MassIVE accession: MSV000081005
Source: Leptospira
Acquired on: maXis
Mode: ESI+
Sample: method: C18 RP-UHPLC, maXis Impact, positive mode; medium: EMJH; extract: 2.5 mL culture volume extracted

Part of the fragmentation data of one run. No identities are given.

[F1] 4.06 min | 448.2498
m/e | norm. int.
87.042 | 42
89.058 | 100
99.042 | 39
111.042 | 31
122.063 | 23
129.052 | 13
133.083 | 81
144.075 | 15
155.067 | 24
177.109 | 22

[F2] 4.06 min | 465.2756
m/e | norm. int.
87.042 | 35
89.058 | 91
99.042 | 31
111.042 | 28
122.063 | 24
129.052 | 15
133.083 | 100
144.076 | 19
155.067 | 30
177.109 | 35

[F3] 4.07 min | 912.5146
m/e | norm. int.
87.042 | 13
89.058 | 43
131.068 | 11
133.083 | 100
155.067 | 25
177.109 | 49
221.134 | 12
895.488 | 35
896.491 | 17
912.515 | 57

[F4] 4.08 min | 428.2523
m/e | norm. int.
58.041 | 5
73.027 | 28
80.053 | 17
87.042 | 16
89.058 | 100
102.065 | 25
124.078 | 18
133.083 | 73
134.086 | 6
177.109 | 20

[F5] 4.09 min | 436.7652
m/e | norm. int.
73.027 | 14
80.053 | 13
87.042 | 12
89.058 | 97
102.066 | 25
124.078 | 19
133.083 | 100
134.087 | 7
146.091 | 6
177.108 | 32

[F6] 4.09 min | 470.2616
m/e | norm. int.
87.042 | 41
89.058 | 100
99.042 | 40
111.042 | 35
122.063 | 30
129.052 | 16
133.083 | 90
144.076 | 20
155.067 | 31
177.109 | 24

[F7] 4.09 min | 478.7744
m/e | norm. int.
87.042 | 36
89.058 | 86
99.042 | 33
111.041 | 27
122.063 | 22
129.052 | 14
133.083 | 100
144.075 | 18
155.067 | 29
177.109 | 32

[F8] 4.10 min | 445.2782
m/e | norm. int.
73.027 | 12
87.042 | 17
89.058 | 84
102.065 | 16
111.042 | 9
124.078 | 19
133.083 | 100
155.067 | 9
155.096 | 9
177.109 | 34

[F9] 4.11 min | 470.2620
m/e | norm. int.
87.042 | 39
89.058 | 100
99.042 | 32
111.042 | 26
122.063 | 20
129.052 | 12
133.083 | 92
144.075 | 14
155.067 | 22
177.108 | 29

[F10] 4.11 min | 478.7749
m/e | norm. int.
87.042 | 36
89.058 | 93
99.042 | 36
111.041 | 26
122.063 | 22
129.051 | 12
133.083 | 100
144.076 | 17
155.067 | 30
177.109 | 31

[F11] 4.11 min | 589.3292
m/e | norm. int.
87.042 | 17
89.058 | 73
111.042 | 16
133.083 | 100
137.057 | 11
155.067 | 17
177.109 | 32
199.093 | 10
243.118 | 10
287.143 | 10

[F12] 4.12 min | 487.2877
m/e | norm. int.
87.042 | 34
89.057 | 88
99.042 | 29
111.042 | 26
122.063 | 20
129.051 | 12
133.083 | 100
144.075 | 19
155.067 | 26
177.109 | 35

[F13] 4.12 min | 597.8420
m/e | norm. int.
87.042 | 15
89.058 | 66
111.041 | 12
133.083 | 100
155.067 | 15
177.109 | 37
195.119 | 12
239.145 | 14
243.118 | 11
283.169 | 11

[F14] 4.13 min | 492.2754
m/e | norm. int.
87.042 | 38
89.058 | 100
99.042 | 36
111.042 | 30
122.063 | 25
129.052 | 13
133.083 | 88
144.076 | 18
155.068 | 26
177.109 | 25

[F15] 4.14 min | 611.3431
m/e | norm. int.
87.042 | 16
89.058 | 66
111.042 | 15
133.084 | 100
137.057 | 12
155.068 | 18
177.109 | 33
199.093 | 12
243.119 | 11
287.144 | 11

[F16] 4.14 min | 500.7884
m/e | norm. int.
87.042 | 31
89.058 | 86
99.042 | 29
111.042 | 23
122.063 | 20
129.052 | 13
133.083 | 100
144.076 | 17
155.068 | 27
177.109 | 36

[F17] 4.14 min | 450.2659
m/e | norm. int.
73.027 | 20
80.053 | 19
87.042 | 19
89.058 | 100
102.066 | 25
124.079 | 22
133.084 | 95
146.092 | 7
155.068 | 7
177.109 | 24

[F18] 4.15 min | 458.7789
m/e | norm. int.
73.027 | 12
80.052 | 15
87.042 | 14
89.058 | 100
102.066 | 24
124.078 | 15
133.083 | 100
146.092 | 8
155.097 | 10
177.109 | 36

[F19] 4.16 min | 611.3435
m/e | norm. int.
87.042 | 19
89.058 | 74
111.042 | 13
133.084 | 100
134.087 | 9
137.057 | 10
155.068 | 16
177.109 | 33
239.145 | 8
243.119 | 9

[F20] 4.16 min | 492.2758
m/e | norm. int.
87.042 | 25
89.058 | 91
99.042 | 16
102.066 | 14
111.042 | 13
122.063 | 12
124.079 | 13
133.084 | 100
155.068 | 12
177.109 | 34

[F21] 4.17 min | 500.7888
m/e | norm. int.
87.042 | 35
89.058 | 100
99.042 | 23
111.042 | 20
122.063 | 16
131.068 | 11
133.083 | 98
144.076 | 10
155.067 | 21
177.109 | 33

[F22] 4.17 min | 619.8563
m/e | norm. int.
87.042 | 15
89.058 | 60
111.042 | 10
133.083 | 100
134.087 | 8
155.068 | 13
177.109 | 40
195.119 | 10
239.145 | 12
283.170 | 10

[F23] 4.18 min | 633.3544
m/e | norm. int.
87.042 | 16
89.058 | 68
111.041 | 11
133.083 | 100
137.057 | 10
155.067 | 14
177.109 | 33
199.093 | 8
243.118 | 9
287.143 | 8

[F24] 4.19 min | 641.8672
m/e | norm. int.
87.042 | 15
89.058 | 59
111.042 | 9
133.083 | 100
155.067 | 13
177.109 | 39
195.119 | 11
239.144 | 13
283.170 | 11
327.194 | 9

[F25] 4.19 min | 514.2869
m/e | norm. int.
87.042 | 30
89.058 | 96
99.042 | 26
111.042 | 22
122.063 | 23
129.052 | 10
133.083 | 100
144.075 | 16
155.067 | 21
177.109 | 31

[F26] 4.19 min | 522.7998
m/e | norm. int.
87.042 | 30
89.058 | 87
99.042 | 23
111.041 | 19
122.063 | 19
129.052 | 10
133.083 | 100
144.075 | 14
155.068 | 22
177.109 | 35

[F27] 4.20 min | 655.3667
m/e | norm. int.
87.042 | 14
89.058 | 58
111.042 | 11
133.083 | 100
137.057 | 10
155.067 | 15
177.109 | 35
199.093 | 10
243.118 | 9
287.143 | 10

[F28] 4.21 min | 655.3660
m/e | norm. int.
87.042 | 16
89.058 | 66
111.041 | 11
133.083 | 100
134.086 | 8
137.057 | 10
155.067 | 13
177.109 | 34
243.117 | 8
287.143 | 9

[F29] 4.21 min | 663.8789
m/e | norm. int.
87.042 | 13
89.057 | 57
111.041 | 9
133.083 | 100
155.067 | 13
177.108 | 40
239.144 | 12
243.118 | 9
283.169 | 12
287.142 | 9

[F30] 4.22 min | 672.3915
m/e | norm. int.
87.042 | 14
89.057 | 57
111.042 | 9
133.083 | 100
155.067 | 13
177.108 | 41
239.144 | 11
243.118 | 9
283.169 | 11
287.143 | 11

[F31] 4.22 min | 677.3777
m/e | norm. int.
87.042 | 13
89.058 | 57
111.042 | 11
133.083 | 100
137.057 | 10
155.067 | 15
177.108 | 37
199.092 | 10
674.339 | 20
674.841 | 13

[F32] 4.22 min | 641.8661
m/e | norm. int.
87.042 | 19
89.057 | 63
111.041 | 9
131.067 | 9
133.083 | 100
134.086 | 10
155.067 | 13
177.109 | 42
195.119 | 8
239.143 | 10

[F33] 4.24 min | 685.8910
m/e | norm. int.
87.042 | 13
89.057 | 54
133.083 | 100
155.067 | 11
177.108 | 39
239.144 | 11
243.118 | 8
283.169 | 11
287.142 | 9
327.194 | 9

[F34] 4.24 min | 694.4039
m/e | norm. int.
87.042 | 13
89.058 | 54
133.083 | 100
155.067 | 12
177.109 | 41
239.144 | 10
243.117 | 10
283.169 | 10
287.142 | 10
327.194 | 9

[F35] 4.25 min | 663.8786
m/e | norm. int.
87.042 | 15
89.057 | 62
131.068 | 8
133.083 | 100
134.086 | 8
155.067 | 10
177.108 | 39
239.144 | 10
283.169 | 9
327.194 | 8

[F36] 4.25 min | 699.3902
m/e | norm. int.
87.042 | 13
89.057 | 54
111.041 | 10
133.083 | 100
155.067 | 14
177.108 | 39
199.092 | 10
287.143 | 10
696.352 | 17
696.853 | 12

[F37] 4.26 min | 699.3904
m/e | norm. int.
87.042 | 14
89.057 | 62
111.041 | 10
133.083 | 100
134.086 | 8
137.057 | 9
155.067 | 13
177.109 | 36
199.092 | 8
287.143 | 8

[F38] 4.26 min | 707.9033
m/e | norm. int.
87.042 | 12
89.057 | 54
133.083 | 100
134.086 | 9
155.067 | 11
177.108 | 40
239.144 | 11
283.169 | 12
287.143 | 9
327.193 | 9

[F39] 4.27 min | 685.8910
m/e | norm. int.
87.042 | 14
89.058 | 60
131.068 | 9
133.083 | 100
155.067 | 10
177.109 | 41
221.133 | 8
239.143 | 10
283.170 | 10
327.194 | 9

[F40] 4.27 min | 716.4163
m/e | norm. int.
87.042 | 13
89.058 | 53
133.083 | 100
155.067 | 11
177.109 | 41
239.144 | 10
283.169 | 11
287.143 | 9
327.194 | 9
331.167 | 8

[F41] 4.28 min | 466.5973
m/e | norm. int.
87.042 | 23
89.057 | 100
99.042 | 9
111.041 | 17
113.058 | 9
133.083 | 91
134.086 | 8
137.057 | 19
155.067 | 13
177.108 | 24

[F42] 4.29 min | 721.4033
m/e | norm. int.
87.042 | 14
89.058 | 58
111.041 | 8
131.067 | 8
133.083 | 100
134.087 | 8
137.057 | 9
155.067 | 12
177.109 | 38
199.092 | 8

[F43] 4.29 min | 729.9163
m/e | norm. int.
87.042 | 12
89.058 | 53
133.083 | 100
155.067 | 11
177.108 | 42
221.134 | 9
239.144 | 10
283.169 | 11
287.142 | 9
327.194 | 9

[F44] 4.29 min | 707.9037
m/e | norm. int.
87.042 | 15
89.057 | 54
133.083 | 100
155.067 | 9
175.093 | 7
177.109 | 41
221.134 | 9
239.144 | 10
283.169 | 11
327.194 | 9

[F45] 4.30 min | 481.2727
m/e | norm. int.
87.042 | 27
89.058 | 100
95.047 | 11
99.042 | 8
111.041 | 20
113.057 | 11
133.083 | 91
137.057 | 20
155.067 | 15
177.109 | 24

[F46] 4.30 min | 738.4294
m/e | norm. int.
87.042 | 12
89.058 | 51
131.068 | 8
133.083 | 100
155.067 | 10
177.108 | 42
221.134 | 9
283.169 | 10
287.143 | 9
327.194 | 8

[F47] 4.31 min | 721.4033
m/e | norm. int.
87.042 | 15
89.057 | 62
111.041 | 7
131.067 | 8
133.083 | 100
134.086 | 8
137.057 | 8
155.067 | 10
175.093 | 7
177.109 | 38

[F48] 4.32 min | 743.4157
m/e | norm. int.
87.042 | 13
89.058 | 53
131.067 | 8
133.083 | 100
134.086 | 8
137.057 | 7
155.067 | 11
175.093 | 8
177.109 | 39
287.143 | 7

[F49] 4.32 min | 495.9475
m/e | norm. int.
87.042 | 25
89.057 | 95
95.047 | 10
99.042 | 10
111.041 | 17
113.057 | 11
133.083 | 100
137.057 | 17
155.067 | 16
177.109 | 30

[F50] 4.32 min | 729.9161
m/e | norm. int.
87.042 | 14
89.058 | 55
131.068 | 8
133.083 | 100
155.067 | 9
177.108 | 44
221.134 | 8
239.144 | 10
283.169 | 10
327.194 | 9

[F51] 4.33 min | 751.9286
m/e | norm. int.
87.042 | 13
89.057 | 53
131.067 | 8
133.083 | 100
155.067 | 9
177.109 | 42
221.134 | 8
239.144 | 9
283.169 | 10
327.194 | 9

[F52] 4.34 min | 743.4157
m/e | norm. int.
87.042 | 15
89.057 | 63
111.041 | 6
131.067 | 8
133.083 | 100
134.086 | 8
155.067 | 9
175.093 | 7
177.108 | 39
221.133 | 6

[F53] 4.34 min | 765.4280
m/e | norm. int.
87.042 | 14
89.057 | 57
111.042 | 7
131.067 | 8
133.083 | 100
134.087 | 8
137.057 | 8
155.067 | 11
175.093 | 7
177.108 | 38

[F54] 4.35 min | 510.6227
m/e | norm. int.
87.042 | 28
89.057 | 100
91.045 | 9
95.047 | 9
99.042 | 10
111.041 | 16
133.083 | 96
137.057 | 18
155.067 | 13
177.108 | 24

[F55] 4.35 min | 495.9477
m/e | norm. int.
87.041 | 32
89.057 | 100
95.046 | 7
111.042 | 15
113.056 | 8
133.083 | 86
137.056 | 15
155.069 | 13
177.109 | 22
239.148 | 6

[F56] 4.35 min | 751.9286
m/e | norm. int.
87.042 | 20
89.057 | 59
131.067 | 9
133.083 | 100
137.057 | 7
155.068 | 8
177.108 | 42
239.144 | 8
283.169 | 11
327.194 | 8

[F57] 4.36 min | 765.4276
m/e | norm. int.
87.042 | 14
89.058 | 61
131.068 | 8
133.083 | 100
134.086 | 8
155.067 | 8
175.093 | 8
177.108 | 40
221.134 | 8
283.169 | 6

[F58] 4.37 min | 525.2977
m/e | norm. int.
87.041 | 23
89.057 | 100
95.047 | 8
99.042 | 8
111.041 | 14
113.057 | 12
133.083 | 97
137.057 | 17
155.067 | 15
177.108 | 33

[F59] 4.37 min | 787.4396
m/e | norm. int.
87.042 | 13
89.057 | 57
131.067 | 8
133.083 | 100
134.086 | 7
137.057 | 7
155.067 | 9
175.093 | 8
177.108 | 39
221.134 | 8

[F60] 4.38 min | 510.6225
m/e | norm. int.
87.042 | 33
89.057 | 100
90.059 | 6
111.041 | 14
113.057 | 10
133.083 | 92
137.057 | 22
177.109 | 31
181.082 | 8
221.134 | 7

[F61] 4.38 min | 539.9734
m/e | norm. int.
87.041 | 20
89.058 | 81
95.047 | 8
99.042 | 9
111.041 | 18
113.056 | 13
133.083 | 100
137.056 | 14
155.066 | 10
177.109 | 30

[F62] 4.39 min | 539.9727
m/e | norm. int.
73.028 | 9
87.042 | 20
89.057 | 92
95.046 | 8
99.041 | 8
111.041 | 12
133.083 | 100
137.057 | 18
155.068 | 14
177.108 | 31

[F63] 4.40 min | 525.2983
m/e | norm. int.
73.026 | 6
87.041 | 18
89.057 | 87
111.041 | 10
113.059 | 8
131.067 | 8
133.083 | 100
137.055 | 12
155.066 | 9
177.108 | 19

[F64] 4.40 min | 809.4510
m/e | norm. int.
87.042 | 12
89.057 | 55
131.067 | 9
133.083 | 100
134.086 | 7
137.057 | 6
155.067 | 7
175.093 | 7
177.108 | 42
221.134 | 7

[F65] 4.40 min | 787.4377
m/e | norm. int.
87.042 | 11
89.057 | 63
131.067 | 7
133.083 | 100
134.086 | 8
175.093 | 7
177.109 | 43
221.132 | 7
283.169 | 7
375.192 | 7

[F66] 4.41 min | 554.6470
m/e | norm. int.
87.042 | 22
89.058 | 85
99.042 | 9
111.041 | 14
113.057 | 13
133.083 | 100
134.085 | 10
137.057 | 14
155.067 | 13
177.108 | 27

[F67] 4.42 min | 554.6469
m/e | norm. int.
87.042 | 17
89.057 | 78
111.041 | 10
113.057 | 9
133.083 | 100
134.086 | 8
137.057 | 13
155.067 | 14
177.109 | 33
199.092 | 8

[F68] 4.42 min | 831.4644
m/e | norm. int.
87.042 | 14
89.057 | 53
113.057 | 7
131.067 | 8
133.083 | 100
134.086 | 8
137.057 | 6
175.093 | 10
177.108 | 46
221.133 | 9

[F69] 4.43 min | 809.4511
m/e | norm. int.
87.041 | 12
89.057 | 48
133.083 | 100
134.086 | 7
137.056 | 7
155.067 | 6
175.091 | 5
177.108 | 34
221.133 | 6
283.166 | 5

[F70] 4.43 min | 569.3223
m/e | norm. int.
87.041 | 16
89.058 | 82
99.042 | 8
111.041 | 12
113.057 | 9
131.066 | 9
133.083 | 100
137.056 | 12
155.066 | 12
177.108 | 32

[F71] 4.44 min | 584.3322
m/e | norm. int.
87.042 | 23
89.058 | 77
95.047 | 7
99.042 | 10
111.041 | 12
131.067 | 10
133.083 | 100
137.056 | 9
155.066 | 16
177.108 | 37

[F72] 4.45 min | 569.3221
m/e | norm. int.
87.041 | 23
89.057 | 92
111.041 | 12
113.057 | 12
131.067 | 9
133.083 | 100
134.086 | 10
137.057 | 12
155.066 | 13
177.108 | 36

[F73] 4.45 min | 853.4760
m/e | norm. int.
87.042 | 11
89.057 | 49
113.057 | 6
131.067 | 8
133.083 | 100
134.086 | 7
175.093 | 10
177.108 | 47
221.133 | 9
283.167 | 6

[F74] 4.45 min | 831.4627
m/e | norm. int.
87.041 | 11
89.057 | 63
113.057 | 8
133.083 | 100
134.085 | 9
175.091 | 9
177.108 | 46
221.130 | 7
283.165 | 9
327.194 | 8

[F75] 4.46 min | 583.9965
m/e | norm. int.
87.041 | 17
89.057 | 70
111.041 | 8
113.056 | 9
131.067 | 7
133.082 | 100
134.087 | 8
137.056 | 11
155.067 | 15
177.109 | 30

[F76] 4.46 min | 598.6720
m/e | norm. int.
87.042 | 20
89.058 | 67
91.044 | 9
111.041 | 9
131.067 | 8
133.082 | 100
134.086 | 9
137.055 | 8
155.067 | 13
177.108 | 30

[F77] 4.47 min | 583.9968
m/e | norm. int.
87.041 | 22
89.057 | 80
111.040 | 7
113.057 | 7
131.066 | 7
133.083 | 100
134.087 | 12
137.057 | 10
155.067 | 11
177.108 | 31

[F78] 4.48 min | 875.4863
m/e | norm. int.
87.041 | 13
89.057 | 48
131.067 | 8
133.083 | 100
134.086 | 7
137.055 | 6
155.066 | 6
177.108 | 43
221.133 | 10
327.195 | 6

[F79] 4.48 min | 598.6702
m/e | norm. int.
87.041 | 13
89.057 | 83
111.042 | 12
113.056 | 11
133.082 | 100
134.086 | 8
137.057 | 11
155.067 | 11
175.092 | 8
177.108 | 31

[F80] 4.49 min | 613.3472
m/e | norm. int.
87.041 | 27
89.057 | 85
95.046 | 6
102.065 | 9
111.041 | 10
113.057 | 10
133.082 | 100
175.092 | 6
177.108 | 36
221.136 | 7

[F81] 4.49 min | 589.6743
m/e | norm. int.
87.040 | 19
89.057 | 76
113.057 | 12
133.083 | 100
137.056 | 15
155.067 | 12
177.108 | 48
221.132 | 8
239.144 | 13
525.276 | 9

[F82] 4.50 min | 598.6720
m/e | norm. int.
87.042 | 10
89.057 | 78
91.045 | 8
111.041 | 8
113.057 | 10
133.083 | 100
134.085 | 7
137.057 | 10
155.066 | 8
177.108 | 32

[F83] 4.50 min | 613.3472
m/e | norm. int.
87.042 | 16
89.057 | 69
91.045 | 7
111.041 | 11
113.057 | 8
133.083 | 100
134.086 | 8
137.057 | 11
155.065 | 10
177.109 | 32

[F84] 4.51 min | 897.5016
m/e | norm. int.
87.041 | 11
89.057 | 51
131.068 | 8
133.082 | 100
134.087 | 8
155.066 | 7
175.092 | 9
177.108 | 43
221.134 | 12
371.219 | 6

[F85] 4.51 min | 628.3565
m/e | norm. int.
87.042 | 18
89.057 | 83
99.042 | 9
111.039 | 8
113.058 | 12
133.083 | 100
134.086 | 12
137.056 | 14
155.066 | 10
177.108 | 27

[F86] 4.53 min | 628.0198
m/e | norm. int.
87.042 | 18
89.058 | 78
111.041 | 9
113.058 | 9
131.066 | 8
133.082 | 100
134.086 | 8
137.056 | 8
155.067 | 10
177.107 | 32

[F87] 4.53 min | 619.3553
m/e | norm. int.
87.040 | 27
89.056 | 100
99.041 | 14
133.082 | 89
137.057 | 18
155.068 | 12
177.109 | 33
415.958 | 12
539.992 | 29
557.995 | 22

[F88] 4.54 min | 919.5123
m/e | norm. int.
87.042 | 10
89.057 | 51
131.066 | 10
133.082 | 100
134.086 | 8
175.091 | 7
177.108 | 47
178.113 | 6
221.134 | 10
331.165 | 7

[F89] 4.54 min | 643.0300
m/e | norm. int.
87.042 | 17
89.057 | 73
99.041 | 6
124.078 | 6
131.068 | 7
133.083 | 100
137.057 | 9
155.067 | 10
175.093 | 7
177.108 | 33

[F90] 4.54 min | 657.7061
m/e | norm. int.
87.042 | 15
89.057 | 68
111.040 | 9
113.057 | 13
133.083 | 100
137.057 | 13
155.066 | 17
175.092 | 11
177.108 | 46
221.131 | 14

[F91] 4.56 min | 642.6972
m/e | norm. int.
87.042 | 12
89.058 | 62
113.057 | 6
131.067 | 6
133.083 | 100
134.086 | 8
137.056 | 7
155.067 | 9
175.092 | 7
177.107 | 32

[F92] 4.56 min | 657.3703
m/e | norm. int.
87.041 | 16
89.057 | 65
113.055 | 9
133.082 | 100
134.086 | 14
137.057 | 12
155.067 | 12
177.108 | 35
221.134 | 9
283.170 | 8

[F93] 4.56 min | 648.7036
m/e | norm. int.
87.043 | 28
89.057 | 65
111.041 | 10
131.066 | 14
133.083 | 100
134.087 | 9
155.067 | 16
175.093 | 9
177.108 | 29
525.274 | 9

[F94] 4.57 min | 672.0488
m/e | norm. int.
87.042 | 17
89.057 | 62
113.058 | 6
133.082 | 100
134.086 | 10
137.056 | 8
155.067 | 10
177.109 | 43
221.131 | 7
243.118 | 6

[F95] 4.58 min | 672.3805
m/e | norm. int.
87.042 | 15
89.057 | 66
95.046 | 7
111.042 | 10
113.056 | 7
131.068 | 12
133.083 | 100
137.057 | 7
155.067 | 10
177.108 | 30

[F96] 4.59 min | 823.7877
m/e | norm. int.
87.042 | 13
89.057 | 67
113.058 | 11
131.068 | 13
133.083 | 100
137.055 | 10
177.108 | 25
221.134 | 11
283.168 | 11
327.193 | 13

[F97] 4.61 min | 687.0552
m/e | norm. int.
87.041 | 16
89.057 | 68
91.045 | 8
99.042 | 9
111.041 | 12
113.056 | 9
133.082 | 100
155.067 | 13
175.093 | 8
177.108 | 28

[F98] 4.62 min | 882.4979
m/e | norm. int.
87.041 | 10
89.058 | 50
131.065 | 9
133.082 | 100
175.094 | 7
177.108 | 43
265.155 | 7
327.193 | 9
371.218 | 10
415.242 | 9

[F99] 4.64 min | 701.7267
m/e | norm. int.
87.042 | 22
89.057 | 71
113.056 | 6
131.066 | 7
133.082 | 100
175.089 | 7
177.108 | 32
221.131 | 7
239.145 | 7
327.190 | 6

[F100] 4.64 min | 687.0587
m/e | norm. int.
87.042 | 17
89.057 | 61
113.058 | 9
133.083 | 100
155.068 | 6
177.108 | 26
199.090 | 7
221.134 | 7
331.167 | 7
375.192 | 7

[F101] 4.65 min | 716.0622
m/e | norm. int.
87.040 | 17
89.057 | 72
111.041 | 11
124.075 | 9
133.082 | 100
137.056 | 11
155.066 | 8
155.096 | 8
175.092 | 12
177.109 | 43

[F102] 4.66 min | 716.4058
m/e | norm. int.
87.041 | 15
89.057 | 52
113.060 | 8
129.099 | 6
133.083 | 100
134.089 | 9
137.056 | 5
155.066 | 8
177.107 | 52
221.130 | 9

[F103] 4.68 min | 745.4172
m/e | norm. int.
87.042 | 16
89.057 | 49
131.066 | 9
133.082 | 100
134.085 | 12
137.055 | 7
175.096 | 11
177.106 | 44
221.131 | 7
283.170 | 9

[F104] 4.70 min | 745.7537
m/e | norm. int.
87.042 | 9
89.057 | 53
133.083 | 100
134.088 | 6
137.059 | 9
155.066 | 7
175.089 | 10
177.108 | 41
283.169 | 6
327.197 | 6

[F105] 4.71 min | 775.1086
m/e | norm. int.
87.042 | 11
89.057 | 58
99.042 | 6
131.067 | 6
133.083 | 100
155.065 | 6
157.080 | 6
175.092 | 10
177.109 | 31
221.134 | 7

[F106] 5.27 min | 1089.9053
m/e | norm. int.
70.062 | 25
84.041 | 27
84.078 | 31
86.093 | 72
101.067 | 18
110.067 | 41
120.077 | 100
129.097 | 76
136.071 | 76
226.146 | 28

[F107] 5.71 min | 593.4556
m/e | norm. int.
89.057 | 10
121.096 | 6
133.082 | 8
139.107 | 6
147.111 | 6
261.212 | 6
279.222 | 100
280.225 | 21
297.233 | 17
321.229 | 11

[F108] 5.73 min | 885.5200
m/e | norm. int.
87.042 | 12
89.057 | 50
133.081 | 100
177.106 | 39
221.130 | 11
275.190 | 13
319.217 | 15
321.231 | 33
323.246 | 45
375.186 | 11

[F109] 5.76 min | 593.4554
m/e | norm. int.
89.056 | 17
113.093 | 16
133.082 | 23
135.113 | 8
149.128 | 8
177.108 | 9
279.222 | 100
280.226 | 26
297.231 | 22
323.246 | 10

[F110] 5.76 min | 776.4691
m/e | norm. int.
87.041 | 13
89.056 | 53
133.081 | 100
155.064 | 13
171.133 | 40
177.106 | 51
279.222 | 30
321.232 | 26
323.247 | 94
324.250 | 24

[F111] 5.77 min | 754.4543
m/e | norm. int.
87.043 | 15
89.056 | 44
133.081 | 100
171.133 | 30
177.105 | 50
279.222 | 23
287.136 | 13
321.231 | 28
323.247 | 83
324.250 | 18

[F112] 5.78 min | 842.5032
m/e | norm. int.
89.056 | 34
133.081 | 80
171.132 | 16
177.106 | 39
279.222 | 26
305.237 | 12
321.230 | 26
323.246 | 100
324.251 | 23
331.163 | 11

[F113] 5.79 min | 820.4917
m/e | norm. int.
87.041 | 11
89.056 | 35
133.081 | 74
171.133 | 14
177.106 | 30
279.222 | 20
283.164 | 11
321.231 | 22
323.246 | 100
324.250 | 19

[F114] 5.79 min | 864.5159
m/e | norm. int.
89.056 | 34
133.081 | 88
171.132 | 11
177.106 | 41
221.130 | 10
279.223 | 20
287.138 | 10
321.231 | 24
323.246 | 100
324.250 | 22

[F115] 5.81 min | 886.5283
m/e | norm. int.
89.056 | 33
133.081 | 65
171.132 | 8
177.106 | 39
221.130 | 8
279.221 | 23
283.166 | 8
321.231 | 25
323.246 | 100
324.248 | 28

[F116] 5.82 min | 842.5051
m/e | norm. int.
89.056 | 35
131.066 | 9
133.081 | 73
177.106 | 32
221.131 | 9
279.222 | 22
321.230 | 32
323.246 | 100
324.249 | 25
331.164 | 9

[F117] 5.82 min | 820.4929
m/e | norm. int.
89.056 | 39
131.067 | 10
133.081 | 73
177.106 | 34
277.206 | 10
279.222 | 23
321.231 | 34
323.246 | 100
324.248 | 19
375.186 | 9

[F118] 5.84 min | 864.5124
m/e | norm. int.
89.056 | 38
133.081 | 84
177.106 | 44
259.196 | 11
277.206 | 13
279.221 | 20
303.220 | 11
321.230 | 45
323.246 | 100
324.249 | 23
